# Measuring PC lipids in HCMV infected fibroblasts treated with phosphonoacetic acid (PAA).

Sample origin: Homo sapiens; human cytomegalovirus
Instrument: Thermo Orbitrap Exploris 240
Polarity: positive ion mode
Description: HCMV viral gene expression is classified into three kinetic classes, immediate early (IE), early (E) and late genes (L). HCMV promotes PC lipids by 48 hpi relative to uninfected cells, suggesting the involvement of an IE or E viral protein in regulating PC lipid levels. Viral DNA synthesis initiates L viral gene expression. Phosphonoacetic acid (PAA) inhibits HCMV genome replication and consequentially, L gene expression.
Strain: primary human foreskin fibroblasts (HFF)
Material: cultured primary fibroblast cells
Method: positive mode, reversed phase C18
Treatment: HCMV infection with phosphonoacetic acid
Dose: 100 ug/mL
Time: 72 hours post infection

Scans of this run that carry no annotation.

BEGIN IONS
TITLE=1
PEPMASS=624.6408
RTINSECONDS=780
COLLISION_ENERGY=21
88.1120 100
94.9754 8
138.8927 6
184.8027 7
211.2339 6
221.0842 10
239.0954 13
281.2946 7
295.1029 8
327.3372 9
369.1232 8
513.2568 8
565.5640 17
607.2017 6
624.6365 49
END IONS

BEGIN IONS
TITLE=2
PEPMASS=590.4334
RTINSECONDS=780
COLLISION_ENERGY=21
64.9773 16
102.1277 100
168.8695 15
200.0632 14
231.0150 12
269.1145 12
446.7574 15
590.4304 27
END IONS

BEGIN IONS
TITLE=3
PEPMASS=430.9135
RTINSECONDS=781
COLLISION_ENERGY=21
60.0809 10
64.9775 11
92.9400 3
112.9622 3
117.0792 3
139.0677 3
158.9640 100
210.2181 3
361.0251 4
370.1402 3
430.9138 20
END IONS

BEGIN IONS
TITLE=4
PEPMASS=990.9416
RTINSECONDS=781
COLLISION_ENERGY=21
146.0390 3
260.2990 3
338.1418 3
367.1610 3
428.5209 3
436.3709 3
653.1563 3
750.1451 3
835.6417 3
866.3618 3
990.9424 100
END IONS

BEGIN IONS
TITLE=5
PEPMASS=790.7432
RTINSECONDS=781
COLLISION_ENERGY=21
123.8342 15
160.9201 18
202.0896 28
605.5510 94
735.6102 17
790.7441 100
END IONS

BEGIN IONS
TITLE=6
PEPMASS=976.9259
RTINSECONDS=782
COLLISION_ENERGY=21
102.1279 8
202.0897 9
227.0469 5
239.0289 6
472.1506 6
915.2144 6
976.9278 100
END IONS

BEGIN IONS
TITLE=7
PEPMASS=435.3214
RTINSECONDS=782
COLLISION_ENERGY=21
56.0721 24
159.1707 25
256.0483 27
355.2496 29
435.3255 100
END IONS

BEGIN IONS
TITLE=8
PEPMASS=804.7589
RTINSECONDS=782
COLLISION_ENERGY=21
86.0833 3
92.9457 4
142.1222 4
142.1590 16
236.9774 3
301.1422 4
413.2664 93
414.2696 100
414.3031 6
415.2719 5
462.6766 3
590.8597 3
671.8129 3
698.7053 3
804.7648 6
END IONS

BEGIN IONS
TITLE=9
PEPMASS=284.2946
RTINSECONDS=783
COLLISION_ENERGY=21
284.0557 2
284.2947 100
END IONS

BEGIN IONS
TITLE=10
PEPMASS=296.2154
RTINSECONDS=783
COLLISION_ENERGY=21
90.9768 1
125.1073 20
207.1856 49
261.1050 1
296.2155 100
END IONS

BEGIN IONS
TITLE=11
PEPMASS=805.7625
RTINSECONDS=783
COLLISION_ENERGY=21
142.1590 17
272.9658 12
317.8206 14
413.2667 52
414.2699 100
415.2732 47
439.8209 13
442.3483 10
604.2465 12
END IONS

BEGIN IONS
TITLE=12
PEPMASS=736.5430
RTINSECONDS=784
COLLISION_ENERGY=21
130.8244 3
224.9074 3
301.0325 3
369.3510 5
394.4109 3
495.2683 5
551.3299 9
607.3906 11
663.4531 14
736.5426 100
END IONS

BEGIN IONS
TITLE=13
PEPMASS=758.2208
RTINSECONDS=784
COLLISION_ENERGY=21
115.8605 2
132.9029 2
149.0450 7
167.0553 4
184.9382 2
188.2092 2
221.0846 5
225.0426 4
228.8587 2
239.0949 6
281.0509 14
292.9389 3
299.0616 23
341.0173 8
344.9776 3
355.0705 13
359.0280 11
415.0366 13
429.0889 13
503.1065 11
519.1221 2
584.7554 3
634.1881 3
758.2217 100
END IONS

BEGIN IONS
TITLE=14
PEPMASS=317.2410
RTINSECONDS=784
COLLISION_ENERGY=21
54.0801 14
54.9153 12
102.1277 100
125.1114 13
208.9994 12
END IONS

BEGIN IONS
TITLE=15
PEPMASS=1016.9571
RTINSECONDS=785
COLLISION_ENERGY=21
146.1878 6
161.9651 5
241.1712 5
254.0471 5
266.1442 5
355.0700 8
370.2443 6
432.3938 6
493.4902 5
722.2399 6
766.8082 6
878.0932 7
1016.9578 100
END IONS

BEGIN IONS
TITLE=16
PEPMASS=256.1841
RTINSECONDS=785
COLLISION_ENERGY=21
88.0757 1
194.0093 5
256.1841 100
END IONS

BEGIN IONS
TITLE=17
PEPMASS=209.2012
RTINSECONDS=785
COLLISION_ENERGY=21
149.0232 4
167.0339 1
209.2010 100
END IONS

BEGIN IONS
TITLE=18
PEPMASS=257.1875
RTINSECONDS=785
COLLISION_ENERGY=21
89.9458 1
171.7956 1
194.0086 1
195.0130 3
241.3051 1
257.1875 100
END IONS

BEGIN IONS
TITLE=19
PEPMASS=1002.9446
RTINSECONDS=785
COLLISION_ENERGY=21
125.8503 9
130.0841 9
202.0443 9
287.2188 9
334.8269 8
755.8751 8
1002.9405 100
END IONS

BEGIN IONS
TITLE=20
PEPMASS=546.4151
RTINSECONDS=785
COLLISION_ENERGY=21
80.9478 92
104.0504 85
112.0882 79
351.6685 100
END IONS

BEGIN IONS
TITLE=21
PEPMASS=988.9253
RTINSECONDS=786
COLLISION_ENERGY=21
197.0780 6
378.0623 7
988.9336 100
END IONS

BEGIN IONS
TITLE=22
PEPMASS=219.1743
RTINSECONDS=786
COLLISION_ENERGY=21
150.0402 2
165.8671 2
177.0909 4
219.1742 100
END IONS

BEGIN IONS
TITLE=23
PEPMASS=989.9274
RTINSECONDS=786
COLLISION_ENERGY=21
228.7400 10
427.4746 9
547.8163 11
989.9341 100
END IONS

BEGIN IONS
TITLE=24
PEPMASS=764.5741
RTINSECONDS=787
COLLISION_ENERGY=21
102.1276 100
607.3908 1
663.4551 1
764.5739 38
END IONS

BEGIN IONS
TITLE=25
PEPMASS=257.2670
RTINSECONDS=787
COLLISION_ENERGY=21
57.0229 1
115.9677 1
118.0419 1
124.0330 1
149.8285 1
194.0096 2
195.0126 2
196.0054 2
201.9996 1
257.2668 100
END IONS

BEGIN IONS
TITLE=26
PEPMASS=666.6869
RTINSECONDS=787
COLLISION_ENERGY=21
77.9046 4
102.1277 100
231.1243 4
353.7048 5
435.2702 5
464.4214 4
544.1420 4
552.5840 4
565.5642 13
610.3977 8
666.6897 20
END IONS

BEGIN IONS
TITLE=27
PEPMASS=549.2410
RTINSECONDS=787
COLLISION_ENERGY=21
202.0896 100
237.7569 54
246.7541 60
413.2686 67
END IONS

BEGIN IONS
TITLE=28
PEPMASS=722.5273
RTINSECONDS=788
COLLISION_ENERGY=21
96.8599 2
200.0368 2
495.2646 12
551.3283 19
607.3910 29
625.0873 2
663.4536 30
722.5271 100
END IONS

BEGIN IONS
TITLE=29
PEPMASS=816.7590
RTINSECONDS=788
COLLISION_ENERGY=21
97.1166 81
154.1590 96
244.0942 85
248.8868 71
254.2919 77
279.0613 76
306.1048 89
368.7904 88
809.5563 100
END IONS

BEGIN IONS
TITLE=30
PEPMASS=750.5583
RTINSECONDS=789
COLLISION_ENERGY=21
88.1120 100
551.3285 1
663.4546 1
750.5581 65
END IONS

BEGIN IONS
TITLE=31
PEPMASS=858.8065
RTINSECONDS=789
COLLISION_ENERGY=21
102.1277 100
126.2209 4
140.6410 5
204.2374 5
206.3727 5
300.5527 5
450.6005 5
END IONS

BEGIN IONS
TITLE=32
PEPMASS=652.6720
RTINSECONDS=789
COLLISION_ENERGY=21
88.1120 100
107.9667 8
185.0520 7
370.2645 7
487.4338 9
565.5667 9
604.8284 7
652.6696 30
END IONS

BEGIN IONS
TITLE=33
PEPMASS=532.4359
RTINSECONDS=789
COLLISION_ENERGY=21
61.9592 26
142.1225 100
202.0899 60
307.8620 25
336.2125 26
372.1528 27
434.8468 32
457.5163 29
503.3794 26
END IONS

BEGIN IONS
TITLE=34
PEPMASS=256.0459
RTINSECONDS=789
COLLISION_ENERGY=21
88.0757 7
125.1072 10
194.0092 64
256.0461 100
END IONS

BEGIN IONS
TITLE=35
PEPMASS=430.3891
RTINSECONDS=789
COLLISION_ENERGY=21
60.0809 14
64.9773 15
98.9845 5
126.9804 3
158.9641 100
171.8427 3
188.1770 3
190.0928 3
254.8681 3
263.8948 3
287.0133 3
311.2939 5
430.3890 6
END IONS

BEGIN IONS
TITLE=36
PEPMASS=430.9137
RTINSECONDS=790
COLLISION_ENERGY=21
60.0809 8
64.9775 12
72.0757 3
72.9779 3
79.0654 3
98.9842 4
108.0432 3
158.9640 100
177.0016 3
177.0966 3
288.8591 3
320.9758 3
430.9137 18
END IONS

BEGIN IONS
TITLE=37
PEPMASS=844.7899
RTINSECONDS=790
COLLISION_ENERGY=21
145.0981 29
182.1906 49
186.7821 20
263.0460 21
343.9868 20
358.7664 25
671.9843 22
805.9659 24
844.7820 100
END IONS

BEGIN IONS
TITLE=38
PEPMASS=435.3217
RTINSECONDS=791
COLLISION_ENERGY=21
203.0852 100
215.2363 23
380.3373 21
435.3261 79
END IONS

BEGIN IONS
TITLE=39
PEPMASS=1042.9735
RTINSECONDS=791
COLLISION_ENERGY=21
135.1551 8
430.0706 8
458.2535 8
1042.9727 100
END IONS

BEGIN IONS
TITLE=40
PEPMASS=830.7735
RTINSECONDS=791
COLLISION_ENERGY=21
157.1694 53
168.1748 100
233.1757 46
440.0045 51
473.2253 58
679.8052 49
720.9147 51
818.6060 66
END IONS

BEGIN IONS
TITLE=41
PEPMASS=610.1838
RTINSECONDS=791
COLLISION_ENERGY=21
72.9914 13
95.9160 12
103.8865 15
155.9167 16
202.0896 23
221.0838 15
281.2971 13
299.0625 14
346.6755 14
355.0704 100
419.6873 13
529.1479 14
537.5357 44
571.8930 13
610.1838 97
END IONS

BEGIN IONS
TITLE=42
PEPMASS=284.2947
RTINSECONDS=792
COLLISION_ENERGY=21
203.0856 1
284.2946 100
END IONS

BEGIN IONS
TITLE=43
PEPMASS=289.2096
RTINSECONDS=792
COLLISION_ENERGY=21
50.0175 13
73.9690 14
88.1120 100
106.0898 13
151.0583 13
END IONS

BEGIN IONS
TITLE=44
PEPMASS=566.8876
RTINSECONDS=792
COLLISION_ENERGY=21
87.0186 26
89.9964 28
112.1004 31
127.8976 27
152.1190 28
158.9643 81
282.2789 80
282.2986 53
283.2828 81
300.3089 73
310.3098 42
310.3302 55
311.3143 70
327.3383 46
328.3403 62
430.9132 100
END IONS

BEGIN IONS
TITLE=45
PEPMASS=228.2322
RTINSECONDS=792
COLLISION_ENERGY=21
62.0396 3
73.0471 3
168.1747 16
225.0716 3
228.2323 100
END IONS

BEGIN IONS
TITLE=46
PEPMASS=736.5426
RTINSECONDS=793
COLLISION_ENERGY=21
206.8668 3
231.8801 3
233.9326 2
267.7025 3
298.1115 3
318.3029 3
389.3743 3
413.9865 3
474.1130 3
495.2641 5
551.3264 8
607.3884 11
663.4545 14
667.6970 3
736.5421 100
END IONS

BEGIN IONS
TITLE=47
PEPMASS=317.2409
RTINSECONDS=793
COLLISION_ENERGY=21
56.6588 10
59.7863 11
66.3727 10
73.3121 10
78.4440 10
102.1277 100
170.7952 10
172.6393 11
178.3714 11
297.6249 10
END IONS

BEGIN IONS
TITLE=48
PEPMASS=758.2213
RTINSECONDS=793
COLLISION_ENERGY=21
103.1349 26
149.0449 29
184.0730 39
225.0433 21
281.0514 65
282.0502 25
299.0613 100
300.0625 52
327.0530 19
341.0192 19
355.0723 22
356.0700 32
359.0286 36
360.0284 41
372.8578 20
415.0350 38
416.0392 29
429.0871 33
430.0906 21
503.1058 22
504.1064 60
END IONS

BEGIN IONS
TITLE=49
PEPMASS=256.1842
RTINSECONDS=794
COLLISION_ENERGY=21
88.0758 1
125.1073 1
194.0092 5
256.1841 100
END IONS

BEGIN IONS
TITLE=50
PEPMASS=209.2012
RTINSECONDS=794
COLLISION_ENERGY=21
149.0232 4
167.0337 1
209.2010 100
END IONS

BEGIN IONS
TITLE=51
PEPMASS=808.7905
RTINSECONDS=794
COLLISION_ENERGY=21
102.1276 100
158.9271 6
199.2553 5
377.7719 6
393.1705 6
452.6633 5
524.8352 6
696.8209 6
788.8752 6
789.3203 6
END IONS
